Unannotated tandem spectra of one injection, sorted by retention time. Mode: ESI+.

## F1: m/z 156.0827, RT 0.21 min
```
> 110.075 1000
> 83.064 408
> 93.048 263
> 82.056 185
> 81.050 72
> 111.078 64
> 95.064 63
> 94.052 26
```

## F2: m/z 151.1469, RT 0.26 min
```
> 76.078 1000
> 58.069 270
> 135.032 165
> 110.035 83
> 77.080 68
> 59.075 57
```

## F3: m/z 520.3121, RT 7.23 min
```
> 152.057 1000
> 184.073 424
> 153.058 62
> 104.107 48
> 86.097 39
> 365.992 33
> 135.034 25
> 124.998 24
```

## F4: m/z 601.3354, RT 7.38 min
```
> 341.306 1000
> 184.072 346
> 342.306 243
> 155.010 170
> 462.330 50
> 261.035 47
> 461.326 47
> 343.312 41
```

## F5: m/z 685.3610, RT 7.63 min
```
> 184.074 1000
> 425.327 769
> 683.433 196
> 426.333 188
> 625.341 123
> 341.307 90
> 626.359 78
> 146.986 61
> 267.275 54
> 159.063 48
> 427.340 48
```

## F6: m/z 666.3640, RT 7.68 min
```
> 184.073 1000
> 622.028 360
> 341.308 271
> 481.352 157
> 185.077 131
> 623.034 74
> 463.346 64
> 197.077 59
> 342.312 56
> 664.444 56
> 113.061 54
> 663.406 43
> 482.349 39
> 475.344 35
> 465.351 33
```

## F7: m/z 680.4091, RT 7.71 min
```
> 503.372 1000
> 184.073 953
> 341.307 528
> 504.380 259
> 342.303 130
> 206.117 94
> 163.076 86
> 505.384 86
> 267.265 81
> 501.360 79
> 185.075 76
> 489.361 68
> 644.400 65
> 678.405 65
> 399.256 59
> 537.392 59
> 81.031 57
> 155.012 53
```

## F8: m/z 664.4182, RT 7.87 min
```
> 184.074 1000
> 622.030 187
> 477.357 168
> 664.420 95
> 341.306 56
> 185.078 55
> 137.058 38
> 503.379 30
> 662.438 27
> 521.381 25
> 478.363 25
> 186.080 22
> 661.436 21
```

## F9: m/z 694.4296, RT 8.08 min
```
> 503.374 1000
> 504.376 367
> 184.073 170
> 505.389 153
> 341.308 67
> 135.082 63
> 163.076 56
> 267.268 41
> 506.388 38
> 237.107 36
> 505.336 33
> 644.394 29
> 137.132 21
> 504.274 21
> 81.032 20
```

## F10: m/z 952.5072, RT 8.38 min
```
> 184.073 1000
> 477.357 225
> 341.305 162
> 425.327 142
> 491.374 103
> 185.076 93
> 478.359 84
> 952.508 75
> 426.328 65
> 549.379 61
> 465.370 56
> 950.543 55
> 310.310 42
> 86.096 41
> 342.303 41
> 211.097 41
> 395.322 37
> 109.062 37
> 519.375 36
> 137.058 31
> 451.343 31
> 690.397 30
> 479.366 29
> 383.315 29
> 318.110 28
> 520.377 28
> 626.339 28
> 142.027 26
```

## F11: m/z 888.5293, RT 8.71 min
```
> 184.073 1000
> 341.306 135
> 185.078 71
> 886.550 56
> 283.019 38
> 339.290 26
> 342.307 23
> 885.544 21
> 635.470 21
> 186.078 20
```

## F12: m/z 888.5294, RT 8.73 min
```
> 184.073 1000
> 341.304 113
> 185.077 84
> 886.547 62
> 283.018 33
> 342.306 32
> 425.327 30
> 634.373 24
```

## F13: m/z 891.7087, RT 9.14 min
```
> 184.073 1000
> 891.705 303
> 185.077 73
> 341.307 68
> 557.422 68
> 545.417 45
> 186.078 31
> 707.469 31
> 317.209 29
> 571.436 28
> 876.556 27
> 635.463 26
> 425.317 25
> 558.425 24
> 546.421 22
> 774.464 21
> 572.438 21
> 591.404 20
> 86.096 20
> 267.268 20
```

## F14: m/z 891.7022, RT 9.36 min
```
> 184.074 1000
> 891.707 648
> 425.325 80
> 317.208 69
> 185.076 62
> 341.306 45
> 635.464 41
> 597.484 30
> 426.330 24
> 888.566 23
> 611.463 21
```

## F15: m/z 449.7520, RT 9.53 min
```
> 184.073 1000
> 391.219 249
> 373.214 157
> 125.000 128
> 447.251 120
> 275.136 88
> 331.259 76
> 179.144 73
> 131.087 73
> 185.073 64
> 247.105 62
> 86.097 56
> 374.208 53
> 289.147 48
```

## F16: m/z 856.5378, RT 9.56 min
```
> 184.073 1000
> 597.453 145
> 341.305 126
> 585.451 108
> 598.455 99
> 185.078 70
> 611.471 48
> 854.569 47
> 677.473 38
> 814.497 37
> 755.432 35
> 853.727 33
> 310.308 32
> 586.458 31
> 715.521 28
> 342.305 28
> 708.466 27
> 395.318 26
> 283.021 26
> 801.474 25
> 119.085 23
> 129.069 23
> 145.102 23
> 147.082 22
> 131.086 22
> 854.732 22
> 599.461 21
```

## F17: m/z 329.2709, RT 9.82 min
```
> 184.074 1000
> 264.268 733
> 125.001 301
> 265.273 166
> 86.098 60
> 185.080 51
```

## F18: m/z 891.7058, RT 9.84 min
```
> 891.707 1000
> 184.074 536
> 317.209 104
> 635.465 54
> 185.078 34
> 611.468 33
> 597.481 26
> 318.211 25
> 576.510 25
> 575.502 22
> 636.468 22
> 598.490 16
> 613.481 14
> 612.471 12
> 109.100 12
> 614.481 11
```

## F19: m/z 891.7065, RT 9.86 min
```
> 184.074 1000
> 891.706 918
> 317.210 97
> 185.077 51
> 635.467 44
> 611.469 29
> 597.488 27
> 636.470 26
```

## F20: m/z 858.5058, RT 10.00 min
```
> 184.073 1000
> 185.076 242
> 186.079 108
> 854.562 69
> 855.565 52
> 717.488 50
> 858.504 46
> 718.489 29
> 815.462 28
> 164.008 22
> 125.000 22
```

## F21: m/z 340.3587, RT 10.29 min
```
> 340.358 1000
> 184.076 117
> 102.089 98
> 264.267 59
> 124.995 42
> 265.275 40
```

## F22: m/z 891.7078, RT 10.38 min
```
> 184.073 1000
> 891.706 114
> 185.077 36
> 196.073 30
```

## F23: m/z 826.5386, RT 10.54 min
```
> 184.074 1000
> 826.537 555
> 643.471 485
> 767.465 424
> 146.982 302
> 341.307 300
> 644.477 212
> 649.521 212
> 687.629 158
> 768.466 156
> 665.516 109
> 650.527 103
> 621.487 95
> 688.633 77
> 342.311 71
> 185.077 63
> 651.526 51
> 769.478 50
> 645.479 50
> 666.511 48
> 86.099 46
> 110.058 44
> 95.084 42
> 119.085 40
> 425.329 37
> 282.077 36
> 622.480 35
> 143.081 34
```

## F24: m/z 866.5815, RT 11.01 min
```
> 184.074 1000
> 725.548 530
> 726.553 312
> 196.074 108
> 185.076 98
> 864.590 90
> 575.506 63
> 415.320 53
> 354.278 50
> 727.557 49
```

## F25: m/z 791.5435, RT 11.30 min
```
> 649.519 1000
> 650.521 411
> 184.074 140
> 651.527 115
> 788.511 63
> 647.491 56
> 354.282 47
> 339.287 40
> 385.274 39
> 265.251 38
> 646.490 37
> 187.036 36
> 164.008 36
> 789.519 35
> 791.545 32
> 745.463 28
> 625.515 26
> 201.165 25
> 744.464 22
> 789.596 21
```

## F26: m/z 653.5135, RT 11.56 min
```
> 653.513 1000
> 653.366 21
```

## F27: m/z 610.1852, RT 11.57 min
```
> 355.070 1000
> 356.070 397
> 239.095 364
> 299.061 257
> 285.009 233
> 357.065 233
> 167.056 227
> 418.996 199
> 149.045 151
> 281.050 145
> 300.064 127
> 415.036 108
> 73.048 104
> 286.007 94
> 221.086 92
> 287.011 88
> 266.998 79
> 419.995 77
> 240.097 75
> 400.982 70
> 241.096 67
> 344.978 55
> 91.059 46
> 301.063 44
> 417.038 44
> 401.977 42
> 420.997 38
> 150.048 37
```

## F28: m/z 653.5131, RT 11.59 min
```
> 653.512 1000
> 653.398 15
```

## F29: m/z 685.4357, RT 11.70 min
```
> 685.435 1000
> 683.438 7
```

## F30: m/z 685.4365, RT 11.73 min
```
> 685.437 1000
> 685.292 9
```

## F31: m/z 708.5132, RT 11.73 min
```
> 607.392 1000
> 663.454 851
> 551.329 807
> 495.268 545
> 664.456 416
> 608.395 404
> 552.333 295
> 496.270 172
> 609.402 105
> 665.461 97
> 439.205 88
> 553.338 55
> 708.507 38
> 497.268 24
```

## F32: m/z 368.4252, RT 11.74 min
```
> 368.424 1000
```

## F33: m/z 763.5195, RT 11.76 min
```
> 101.071 1000
> 623.506 957
> 624.510 424
> 184.073 403
> 625.515 69
> 102.074 67
> 239.236 55
> 385.276 54
> 313.270 46
> 761.550 37
> 354.276 35
> 161.132 26
> 282.279 24
> 185.077 24
> 131.088 23
> 91.058 21
> 201.165 21
```

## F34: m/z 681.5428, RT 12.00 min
```
> 681.542 1000
> 615.495 49
```

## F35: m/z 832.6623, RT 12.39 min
```
> 832.663 1000
> 184.074 561
> 830.593 79
> 829.551 47
```

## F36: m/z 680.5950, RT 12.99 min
```
> 680.595 1000
> 680.479 34
> 680.686 24
```

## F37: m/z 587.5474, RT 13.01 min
```
> 587.549 1000
```

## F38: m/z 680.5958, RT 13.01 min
```
> 680.595 1000
> 680.465 25
> 680.353 15
```

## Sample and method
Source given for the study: food metagenome
Instrument: maXis
Material: food and beverage
Extract: ethanol
Method: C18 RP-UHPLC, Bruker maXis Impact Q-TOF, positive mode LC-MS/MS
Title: Global Foodomics dataset 3500
Keywords: food
